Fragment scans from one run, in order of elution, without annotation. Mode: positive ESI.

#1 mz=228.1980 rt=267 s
228.1988 (100), 162.9144 (45), 203.9498 (42), 211.1678 (36), 190.1956 (34), 204.9622 (34), 111.1132 (33), 185.9652 (33), 205.0819 (31), 158.9607 (31), 195.1398 (29), 117.9383 (29), 209.0111 (29), 187.1237 (28), 195.0537 (27), 193.1612 (26), 93.0708 (25), 109.1005 (24)

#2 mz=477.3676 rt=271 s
250.1778 (100), 251.1847 (18), 177.1122 (18), 416.1018 (17), 167.1095 (16), 302.1635 (15), 435.2969 (15), 147.0414 (13), 253.0488 (13), 133.0877 (12), 304.1477 (12), 420.4052 (12), 347.1685 (12), 117.0911 (12), 204.8770 (12), 339.1992 (12), 349.1130 (12), 381.1581 (11)

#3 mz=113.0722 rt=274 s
113.0716 (100), 86.0586 (97)

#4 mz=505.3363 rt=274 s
505.3289 (100), 372.8822 (44), 280.2272 (36), 458.0137 (35), 455.1876 (32), 319.6717 (31), 194.1188 (28), 313.8701 (28), 387.1532 (28), 121.0976 (27), 399.3319 (26), 448.7775 (26), 303.1390 (25), 331.8836 (25), 376.1924 (25), 89.0645 (25), 485.1341 (25), 205.0563 (24)

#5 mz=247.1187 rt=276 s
135.0529 (100), 204.9395 (33), 220.9367 (30), 180.9467 (26), 169.9753 (23), 81.8748 (13), 190.9616 (7)

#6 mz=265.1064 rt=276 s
265.1049 (100), 119.0988 (24), 123.0885 (18), 224.0723 (18), 245.9611 (17), 206.9830 (14), 245.0699 (14), 237.8353 (13), 185.8783 (13), 246.9446 (13), 85.1058 (8)

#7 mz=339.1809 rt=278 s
339.1811 (100), 214.0122 (41), 227.1585 (38), 314.1450 (34), 316.6634 (34), 189.0071 (33), 231.1265 (33), 336.8916 (31), 167.1428 (29), 292.8941 (27), 109.1014 (26), 243.0753 (26), 315.0833 (26), 261.1035 (25), 302.2463 (25), 265.0681 (22), 191.0717 (21), 135.0589 (19)

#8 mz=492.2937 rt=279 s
265.1079 (100), 250.1734 (55), 146.1023 (55), 404.1115 (53), 133.0830 (50), 135.1144 (41), 418.9056 (41), 256.0250 (39), 266.1053 (39), 207.0319 (37), 251.1854 (37), 253.1404 (37), 133.1014 (35), 460.6608 (35), 227.1645 (33), 492.2965 (32), 490.2350 (31), 377.2076 (30)

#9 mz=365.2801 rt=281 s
307.2737 (100), 220.1657 (41), 308.2792 (40), 257.2769 (40), 262.2140 (40), 276.9027 (40), 347.2162 (36), 137.0609 (35), 112.0838 (33), 183.1740 (32), 186.1170 (32), 256.1202 (31), 240.2305 (29), 283.1228 (27), 242.9077 (26), 346.6605 (26), 355.8673 (26), 299.1972 (26)

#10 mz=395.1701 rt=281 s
395.1673 (100), 259.9540 (15), 270.1564 (14), 348.9156 (13), 322.1905 (12), 359.0560 (11), 257.0059 (10), 151.0231 (10), 289.2936 (10), 303.1907 (8), 373.1547 (8), 390.9425 (7), 218.8927 (4)

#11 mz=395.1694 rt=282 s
395.1654 (100), 149.0266 (14), 231.9889 (11), 393.2188 (11), 374.2621 (11), 227.0865 (9), 262.1810 (9), 320.8996 (9), 217.1278 (9), 217.1542 (9), 207.0346 (8), 268.9483 (8), 369.2386 (8), 328.8577 (8), 349.1981 (8), 324.1069 (8), 365.3736 (8), 377.2576 (7)

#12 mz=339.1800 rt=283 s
339.1761 (100), 240.2290 (47), 321.1169 (38), 251.1128 (38), 281.1185 (36), 256.9358 (30), 308.9458 (29), 308.9948 (28), 145.0871 (28), 209.1404 (27), 328.9262 (27), 327.1503 (25), 337.1470 (23), 337.1017 (23), 319.1419 (22), 337.2164 (22), 206.8973 (22), 279.1944 (20)

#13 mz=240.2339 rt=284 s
240.2353 (100), 159.9653 (28), 224.1320 (26), 111.1132 (25), 183.1767 (23), 222.8802 (21), 235.0555 (20), 134.9410 (18), 237.8815 (18), 101.0979 (16), 199.9984 (16), 97.0948 (6)

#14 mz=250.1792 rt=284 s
250.1759 (100), 228.2418 (26), 203.0788 (24), 226.9486 (22), 232.0768 (21), 238.9440 (21), 161.0336 (18), 165.1943 (16), 166.0979 (9)

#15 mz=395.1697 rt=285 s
395.1667 (100), 341.2458 (17), 123.0863 (17), 160.9125 (17), 329.8719 (16), 271.1381 (15), 393.2711 (15), 221.0904 (14), 235.1318 (13), 371.2209 (13), 133.0944 (12), 222.0022 (12), 349.9306 (11), 274.7063 (10), 338.3020 (10), 286.1360 (10), 333.8174 (10), 393.2188 (9)

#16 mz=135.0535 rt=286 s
135.0526 (100), 88.9895 (11), 133.1175 (9), 84.9738 (9), 102.9865 (8), 115.9661 (7), 116.0004 (6)

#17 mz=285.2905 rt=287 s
285.2932 (100), 113.0616 (87), 228.1099 (39), 226.0240 (34), 192.9762 (33), 152.0589 (32), 216.0275 (31), 179.1668 (27), 254.8109 (26), 82.0676 (24), 180.9067 (24), 269.1770 (21), 262.9322 (18), 191.0773 (16), 240.2264 (14), 246.0988 (10), 156.9861 (7)

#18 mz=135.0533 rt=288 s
135.0533 (100), 124.9780 (23), 91.0557 (18), 106.9927 (16), 108.0817 (14)

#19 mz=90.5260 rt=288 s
88.0229 (100), 88.5258 (77), 78.8158 (24), 88.6445 (7), 79.1729 (6), 77.0704 (4)

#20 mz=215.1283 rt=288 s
105.0531 (100), 201.0236 (42), 147.0896 (30), 123.1283 (29), 176.9374 (28), 173.0908 (27), 113.0948 (13)

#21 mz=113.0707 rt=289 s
86.0630 (100)

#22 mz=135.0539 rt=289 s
135.0517 (100), 98.9754 (18), 107.0853 (16), 125.0714 (9), 104.0123 (9)

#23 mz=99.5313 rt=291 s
88.0221 (100), 97.0306 (52), 97.0968 (12)

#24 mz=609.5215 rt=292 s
294.2408 (100), 295.2452 (25), 566.4843 (14), 349.1835 (12), 272.2791 (12), 293.7696 (12), 422.7695 (12), 372.8209 (12), 387.8659 (12), 225.1397 (11), 571.2802 (10), 359.2336 (10), 453.1829 (9), 489.1069 (9), 607.4014 (9), 496.1255 (8), 296.2481 (8), 341.1138 (8)

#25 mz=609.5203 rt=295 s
294.2386 (100), 295.2393 (16), 296.2503 (10), 294.2838 (7), 545.9066 (7), 131.1078 (7), 223.0046 (7), 262.0615 (7), 384.1684 (7), 465.1700 (7), 426.2105 (7), 386.3428 (7), 286.0414 (6), 290.6886 (6), 296.7181 (6), 325.1707 (6), 565.0684 (6), 295.2980 (6)

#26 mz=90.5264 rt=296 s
88.0230 (100), 79.0165 (91), 87.9827 (50), 88.0835 (14)

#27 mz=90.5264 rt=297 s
88.0218 (100), 80.0191 (66), 79.0181 (34)

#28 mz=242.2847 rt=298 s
222.0197 (100), 113.0587 (92), 230.9266 (87), 143.1054 (85), 183.0985 (83), 123.1193 (80), 85.0745 (73), 109.0971 (70), 199.9982 (70), 227.2061 (57), 122.1063 (53), 201.0064 (48), 97.0986 (22)

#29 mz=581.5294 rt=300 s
294.2355 (100), 515.3155 (24), 449.7968 (23), 295.2485 (22), 311.2780 (22), 446.8448 (21), 562.7213 (21), 579.4605 (21), 226.1490 (20), 253.0987 (20), 579.3121 (19), 563.0799 (19), 249.1685 (18), 250.9517 (17), 288.1814 (16), 420.8079 (16), 175.0953 (16), 255.0579 (16)

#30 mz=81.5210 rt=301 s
79.0164 (100), 75.8374 (4)

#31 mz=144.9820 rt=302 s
121.9652 (100), 144.9814 (94), 122.0181 (79), 103.9523 (72), 104.0070 (47), 134.0437 (47), 97.9964 (44), 123.9636 (42), 104.9555 (32), 113.9635 (31), 84.9572 (29), 131.9610 (28), 132.1416 (16)

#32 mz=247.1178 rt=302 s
135.0515 (100), 199.0459 (25), 153.0708 (23), 142.9366 (21), 195.0731 (17), 203.1325 (17), 228.1366 (17), 228.1696 (16), 236.0047 (15), 229.1731 (11)

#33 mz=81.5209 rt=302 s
79.0167 (100)

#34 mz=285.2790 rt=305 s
213.1834 (100), 268.2668 (100), 201.0572 (89), 154.1281 (84), 224.9603 (82), 285.2785 (71), 99.1158 (69), 187.8275 (36), 243.1277 (36)

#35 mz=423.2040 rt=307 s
423.1983 (100), 359.0490 (13), 385.0002 (13), 82.0261 (12), 255.0617 (11), 416.2397 (11), 243.1034 (10), 249.0623 (10), 421.1925 (9), 251.1256 (9), 304.1442 (9), 385.1914 (9), 421.2742 (9), 228.0648 (8), 421.1068 (8), 268.1045 (8), 139.0473 (8), 298.1149 (8)

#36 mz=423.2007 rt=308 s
423.2022 (100), 358.0328 (12), 207.1354 (10), 310.2940 (9), 320.1954 (9), 365.8652 (9), 349.0392 (9), 133.1063 (9), 339.1375 (9), 340.7767 (8), 421.2586 (8), 258.8913 (8), 374.2093 (8), 401.1432 (8), 100.9802 (8), 379.1772 (8), 384.1857 (7), 310.8268 (6)

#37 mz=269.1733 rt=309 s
269.1752 (100), 243.8670 (35), 171.1237 (17)

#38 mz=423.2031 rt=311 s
423.2027 (100), 125.0869 (38), 401.1302 (31), 217.0780 (30), 421.0085 (26), 110.1008 (23), 357.1630 (22), 421.3105 (22), 309.2465 (21), 384.1300 (21), 384.1885 (21), 149.9691 (19), 412.7126 (18), 392.1310 (18), 202.8209 (17), 380.2397 (17), 221.1496 (16), 383.1873 (16)

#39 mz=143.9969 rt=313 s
121.9634 (100), 122.0205 (77), 84.9604 (70), 143.9967 (55), 103.9544 (37), 120.0231 (33), 104.0244 (30)

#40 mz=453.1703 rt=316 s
453.1656 (100), 445.9971 (23), 414.2701 (21), 429.1525 (21), 198.9648 (19), 268.2671 (19), 339.1882 (17), 284.2655 (17), 279.1581 (16), 338.9208 (16), 411.9861 (16), 307.9158 (16), 366.9000 (16), 246.9982 (15), 386.9461 (15), 225.0383 (14), 450.8362 (13), 361.1436 (13)

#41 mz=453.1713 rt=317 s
453.1673 (100), 413.2667 (19), 105.0351 (15), 333.0369 (14), 330.7723 (12), 451.3895 (11), 320.1877 (10), 451.3177 (10), 405.1438 (9), 409.2665 (9), 304.1338 (9), 376.3160 (9), 388.9012 (9), 427.2141 (9), 229.1413 (9), 427.2881 (9), 304.2760 (9), 342.8351 (8)

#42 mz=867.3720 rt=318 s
453.1660 (100), 455.1646 (28), 454.1747 (22), 453.2514 (15), 361.1814 (12), 135.0509 (11), 642.7417 (10), 337.1473 (10), 310.2409 (9), 295.2509 (9), 560.2343 (9), 406.2294 (9), 441.6897 (9), 456.2068 (9), 684.6959 (8), 798.0534 (8), 771.2736 (8), 820.0192 (8)

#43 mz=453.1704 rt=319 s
453.1669 (100), 221.1112 (12), 327.8740 (10), 268.2607 (8), 257.1081 (8), 288.9286 (8), 430.7482 (8), 365.8529 (8), 310.8997 (8), 448.1963 (7), 314.1238 (7), 368.8987 (7), 414.2172 (7), 191.0717 (6), 328.8434 (6), 247.7363 (6), 303.1840 (6), 331.2028 (6)

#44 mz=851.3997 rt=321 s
437.1947 (100), 438.1968 (56), 439.1998 (27), 431.9424 (25), 473.3011 (17), 426.1626 (16), 226.9550 (15), 730.2324 (14), 202.1675 (14), 399.1615 (13), 759.4059 (13), 391.9702 (12), 420.8174 (12), 434.2396 (12), 402.1592 (11), 771.1747 (11), 643.7661 (11), 760.7274 (11)

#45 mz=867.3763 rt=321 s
453.1652 (100), 454.1674 (43), 455.1679 (42), 805.0135 (32), 347.1204 (30), 429.0703 (28), 453.2298 (28), 692.4254 (25), 773.7008 (25), 175.0511 (24), 456.1646 (24), 851.8522 (24), 324.2578 (23), 509.2580 (23), 645.8872 (23), 335.8596 (23), 437.1913 (23), 795.9595 (23)

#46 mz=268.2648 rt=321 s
245.0949 (100), 156.0431 (52), 211.2139 (51), 224.1204 (48), 245.1202 (47), 156.9488 (46), 254.0965 (45), 236.0871 (42), 244.9365 (38), 107.0834 (38), 224.2098 (31), 235.1504 (30), 250.0270 (25), 249.0123 (16)

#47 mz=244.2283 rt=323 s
244.2290 (100), 227.1968 (32), 142.0181 (13), 123.1152 (12), 226.1467 (11), 227.2307 (10), 226.2154 (10), 142.9915 (9), 135.0567 (9), 143.9564 (9), 99.0784 (8), 213.1404 (8), 216.0042 (5), 233.1448 (3)

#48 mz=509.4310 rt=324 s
266.2096 (100), 407.7463 (11), 368.1775 (10), 338.8880 (9), 267.2127 (9), 446.0981 (8), 264.1301 (8), 267.2390 (8), 265.1234 (7), 423.9770 (7), 461.8017 (7), 438.1940 (7), 263.1290 (7), 267.1122 (7), 365.0434 (7), 98.0576 (6), 465.2658 (6), 506.7162 (6)

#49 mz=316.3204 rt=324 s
316.3197 (100), 277.2143 (30), 275.1881 (27), 200.1055 (27), 190.0971 (19), 314.3286 (18)

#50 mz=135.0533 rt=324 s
135.0543 (100), 119.6509 (18)

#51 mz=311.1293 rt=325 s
311.1264 (100), 142.9336 (25), 305.3699 (24), 193.1641 (19), 91.0216 (18), 309.1630 (16), 282.1001 (15), 160.9504 (14), 216.0334 (13), 209.1119 (12), 253.1849 (12), 257.8870 (11), 164.9185 (11), 265.0650 (10), 268.2756 (10), 278.7065 (9), 309.1350 (9), 199.2371 (6)

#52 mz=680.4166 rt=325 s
437.1932 (100), 438.1985 (31), 439.1969 (13), 414.2539 (7), 322.0946 (7), 224.9071 (7), 296.8526 (6), 305.9158 (6), 147.0439 (6), 593.2404 (6), 677.8696 (6), 421.2130 (6), 177.1175 (6), 599.2766 (5), 89.0570 (5), 311.1322 (5), 482.7981 (5), 386.7427 (5)

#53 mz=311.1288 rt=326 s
311.1265 (100), 142.9381 (18), 241.8829 (8), 108.1127 (8), 307.1656 (8), 238.0441 (7), 309.1229 (7), 200.0068 (6), 148.0100 (6), 293.2004 (6), 268.2541 (5), 151.1820 (5), 153.9333 (5), 309.2990 (5), 211.9919 (4), 269.0462 (4), 200.8262 (4), 295.2746 (3)

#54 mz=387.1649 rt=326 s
341.1315 (100), 136.9224 (43), 172.9408 (39), 366.1800 (38), 305.1141 (35), 359.1390 (35), 323.1231 (28), 342.1378 (24), 341.1761 (23), 357.7083 (22), 295.1926 (21), 385.2106 (21), 201.1194 (20), 252.9315 (20), 306.1138 (20), 154.9321 (20), 307.1355 (20), 360.2669 (20)

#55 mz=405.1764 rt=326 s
323.1167 (100), 382.1563 (71), 364.1467 (67), 341.1306 (59), 226.1703 (48), 346.1342 (48), 380.1799 (47), 342.1361 (43), 359.1664 (42), 136.9189 (41), 402.7731 (41), 385.9019 (40), 141.8142 (38), 181.0564 (38), 339.0927 (37), 305.1091 (35), 154.9319 (34), 339.1769 (33)

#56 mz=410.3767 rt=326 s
410.3747 (100), 376.3169 (60), 349.3208 (33), 348.3253 (29), 243.8418 (28), 276.2413 (27), 254.2554 (26), 153.1275 (24), 266.2480 (24), 296.3248 (24), 320.3334 (23), 334.3155 (23), 391.1117 (22), 95.1119 (22), 339.3674 (22), 303.3225 (21), 197.9896 (20), 264.2300 (20)

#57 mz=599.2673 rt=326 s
599.2643 (100), 311.1273 (70), 312.1281 (34), 329.1391 (27), 313.1516 (19), 243.1497 (18), 583.2642 (16), 561.0768 (16), 142.9387 (16), 597.3385 (15), 500.3337 (13), 188.1031 (13), 311.0048 (13), 306.3644 (13), 309.2746 (13), 291.1267 (12), 313.1199 (12), 181.1179 (12)

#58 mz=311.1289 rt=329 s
311.1278 (100), 142.9398 (29), 161.0913 (12), 277.9157 (12), 231.1651 (11), 137.0978 (10), 271.0129 (10), 251.0617 (9), 197.1141 (8), 308.0368 (8), 291.0547 (6), 143.0219 (4), 309.1968 (2)

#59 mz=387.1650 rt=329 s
136.9211 (100), 359.1469 (99), 341.1301 (89), 154.9296 (61), 95.0845 (50), 379.1481 (48), 219.9882 (45), 341.1715 (44), 359.3492 (42), 231.0774 (41), 301.8133 (38), 365.1370 (38), 305.1012 (37), 385.3501 (37), 107.0850 (36), 190.9501 (36), 172.9437 (35), 274.0401 (34)

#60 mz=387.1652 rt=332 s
342.1537 (100), 341.1357 (97), 342.1279 (95), 323.1115 (88), 154.9345 (65), 322.2668 (63), 359.1953 (49), 197.1507 (48), 85.0269 (45), 283.2900 (44), 305.1044 (43), 364.1482 (43), 321.3235 (43), 229.9093 (42), 360.1553 (41), 172.9536 (40), 227.1342 (38), 310.8432 (37)

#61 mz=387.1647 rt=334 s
341.1278 (100), 136.9215 (30), 172.9424 (24), 299.9099 (24), 323.1352 (24), 109.1056 (22), 377.1430 (21), 364.1492 (21), 154.9358 (20), 359.1731 (17), 282.2502 (16), 314.0885 (16), 344.8708 (16), 190.9480 (15), 297.1608 (15), 323.1283 (15), 340.2877 (14), 136.0499 (13)

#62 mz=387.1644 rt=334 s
341.1314 (100), 136.9207 (75), 342.1287 (61), 323.1290 (40), 203.9728 (39), 305.1024 (38), 382.1180 (37), 190.9509 (35), 204.0893 (35), 306.1142 (34), 377.1308 (33), 212.0588 (32), 195.1373 (30), 257.1434 (30), 346.1388 (30), 250.9430 (28), 307.1486 (28), 332.7069 (27)

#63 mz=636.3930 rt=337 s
322.2669 (100), 323.2760 (31), 133.0898 (24), 634.2877 (23), 321.2545 (22), 337.1064 (21), 595.2224 (20), 385.1753 (19), 168.0438 (18), 557.4032 (18), 353.2533 (17), 209.1202 (16), 508.1266 (16), 538.6867 (15), 379.2418 (15), 564.2421 (15), 259.0056 (14), 319.2129 (14)

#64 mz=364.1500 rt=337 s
283.2213 (100), 288.8911 (49), 341.1575 (44), 226.9485 (39), 305.1303 (39), 341.1304 (35), 319.2697 (34), 136.9328 (32), 250.0391 (31), 151.0964 (29), 172.9467 (28), 278.9418 (28), 283.1395 (28), 279.1577 (22), 270.8826 (21), 339.3342 (11), 278.8521 (10)

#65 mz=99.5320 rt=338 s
79.0189 (100), 96.0120 (51), 79.0012 (43)

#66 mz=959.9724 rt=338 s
959.9615 (100), 584.8173 (38), 740.0788 (35), 468.0411 (30), 798.3063 (30), 761.4623 (29), 848.4651 (29), 239.1441 (28), 302.1669 (27), 650.1854 (27), 747.4229 (26), 135.0035 (25), 898.5358 (25), 543.0956 (24), 768.8232 (24), 847.4285 (24), 884.1898 (24), 605.2266 (23)

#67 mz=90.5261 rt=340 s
88.0218 (100), 79.0175 (98), 78.9995 (63), 79.0773 (10)

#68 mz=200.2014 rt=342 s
200.2016 (100), 141.9445 (49), 186.0873 (48), 190.1051 (45), 196.0801 (44), 128.9512 (42), 177.0882 (40), 176.9850 (37), 181.1207 (33), 163.1150 (32), 101.9496 (31), 158.9709 (28), 178.7835 (21), 153.0217 (15), 178.9910 (13), 188.9798 (11), 144.8836 (5)

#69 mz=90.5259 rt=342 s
88.0234 (100), 79.0180 (94), 90.5246 (34), 78.9553 (32)

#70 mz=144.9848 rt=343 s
144.9809 (100), 121.9671 (98), 122.0230 (65), 131.9622 (59), 104.0102 (41), 84.9572 (34)

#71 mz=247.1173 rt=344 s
135.0500 (100), 205.1587 (41), 194.1381 (36), 238.1054 (35), 175.0771 (34), 212.9340 (34), 228.1787 (32), 135.0727 (32), 182.9453 (32), 95.1022 (29), 136.0545 (28), 167.0836 (28), 242.9760 (28), 222.9782 (26), 240.9187 (24), 81.9432 (21), 179.1426 (20), 237.0815 (18)

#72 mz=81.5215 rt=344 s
79.0180 (100)

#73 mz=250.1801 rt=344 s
250.1766 (100), 202.0993 (41), 204.0236 (37), 123.0356 (27), 90.9741 (25), 226.9516 (24), 228.9454 (24), 222.8713 (19), 189.1711 (17)

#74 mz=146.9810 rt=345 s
146.9810 (100), 123.9628 (58), 122.9738 (50), 135.0519 (47), 119.9556 (42), 137.0888 (36), 105.9522 (29), 133.9698 (9)

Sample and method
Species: Homo sapiens
Instrument: maXis
Sample: extract: ethanol-water (1:1); material: hand skin swab; clinical group: healthy; method: C18 reverse phase, ESI positive, maXis
Project: Trace detection of skin molecules on objects Volunteers 1-11 MS/MS Data
Keywords: proteomics
